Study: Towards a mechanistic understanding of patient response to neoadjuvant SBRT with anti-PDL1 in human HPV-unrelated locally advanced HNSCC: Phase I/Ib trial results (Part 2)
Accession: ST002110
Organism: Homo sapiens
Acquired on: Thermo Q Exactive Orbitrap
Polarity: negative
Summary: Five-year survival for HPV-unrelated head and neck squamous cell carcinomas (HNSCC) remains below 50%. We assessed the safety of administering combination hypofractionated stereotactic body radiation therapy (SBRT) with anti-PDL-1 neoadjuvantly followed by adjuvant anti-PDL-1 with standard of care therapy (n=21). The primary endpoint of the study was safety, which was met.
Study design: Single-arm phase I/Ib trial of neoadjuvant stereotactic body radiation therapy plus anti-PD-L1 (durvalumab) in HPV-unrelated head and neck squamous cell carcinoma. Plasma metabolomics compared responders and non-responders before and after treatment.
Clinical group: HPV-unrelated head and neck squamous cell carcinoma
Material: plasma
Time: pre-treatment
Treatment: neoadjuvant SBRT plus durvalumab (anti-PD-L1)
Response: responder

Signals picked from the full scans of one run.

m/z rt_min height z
317.160 1.82 7.4e4 -
395.148 1.82 6.7e4 -
135.044 1.82 5.9e4 -
132.867 1.82 5.6e4 -
564.331 1.82 5.1e4 1
403.913 1.82 5.0e4 -
443.141 1.82 4.2e4 1
581.246 1.82 4.1e4 -
321.155 1.82 4.0e4 -
422.167 1.82 3.9e4 -
135.894 1.82 3.5e4 -
237.113 1.82 3.4e4 -
297.065 1.82 3.3e4 -
168.102 1.82 3.2e4 -
599.255 1.82 3.1e4 -
208.104 1.82 2.9e4 -
283.155 1.82 2.9e4 -
295.155 1.82 2.7e4 -
757.296 1.82 2.4e4 -
590.346 1.82 2.4e4 -
236.979 1.82 2.3e4 -
278.051 1.82 2.2e4 -
165.091 1.82 2.0e4 -
181.086 1.82 2.0e4 -
427.145 1.82 1.9e4 -
189.112 1.82 1.8e4 -
297.171 1.82 1.8e4 -
301.103 1.82 1.7e4 -
403.252 1.82 1.5e4 -
128.958 1.82 1.4e4 -
220.941 1.83 7.0e4 -
303.145 1.83 3.4e4 -
171.831 1.83 3.1e4 -
125.096 1.83 3.0e4 -
125.899 1.83 2.8e4 -
484.283 1.83 1.9e4 -
158.870 1.83 1.5e4 -
341.197 1.83 1.4e4 -
136.015 1.83 1.3e4 -
153.091 1.83 1.2e4 -
199.133 1.84 1.1e5 1
244.908 1.84 1.0e5 -
246.905 1.84 9.4e4 -
123.901 1.84 7.2e4 -
169.833 1.84 6.8e4 -
167.836 1.84 6.2e4 -
516.294 1.84 2.9e4 -
167.107 1.84 2.5e4 -
315.181 1.84 2.1e4 -
160.910 1.84 2.0e4 -
104.952 1.84 1.7e4 -
205.107 1.84 1.6e4 -
273.075 1.84 1.5e4 -
287.187 1.84 1.5e4 -
215.128 1.84 1.7e5 1
425.158 1.84 1.1e5 -
507.223 1.84 8.4e4 -
457.169 1.84 7.7e4 -
629.266 1.84 5.7e4 -
310.838 1.84 4.0e4 -
347.244 1.84 2.2e4 -
253.108 1.84 2.2e4 -
155.107 1.84 2.0e4 -
290.197 1.85 1.2e5 -
304.213 1.85 3.4e4 -
319.176 1.85 3.1e4 -
289.166 1.86 1.6e5 -
554.346 1.86 1.1e5 1
272.187 1.86 4.4e4 -
251.128 1.86 3.0e4 -
134.864 1.86 3.0e4 -
281.139 1.86 2.1e4 -
608.318 1.86 1.9e4 -
582.378 1.87 9.1e4 1
361.205 1.87 5.2e4 -
213.149 1.87 4.9e4 -
373.187 1.87 4.5e4 -
253.144 1.87 4.5e4 -
530.301 1.87 3.8e4 -
209.118 1.87 1.9e4 -
209.081 1.87 1.8e4 -
127.112 1.87 1.7e4 -
431.229 1.87 1.5e4 -
885.549 1.87 1.4e4 -
301.202 1.87 1.3e4 -
532.298 1.87 1.3e4 -
345.228 1.87 1.1e4 -
559.336 1.87 1.0e4 -
228.994 1.87 2.0e5 -
259.155 1.87 1.3e5 -
517.229 1.87 1.2e5 1
165.040 1.87 7.4e4 -
636.349 1.87 1.4e4 -
288.182 1.87 1.2e4 -
197.118 1.88 1.2e5 -
379.153 1.88 6.9e4 -
102.955 1.88 5.0e4 -
359.066 1.88 3.2e4 -
359.189 1.88 1.6e4 -
94.924 1.88 1.4e4 -
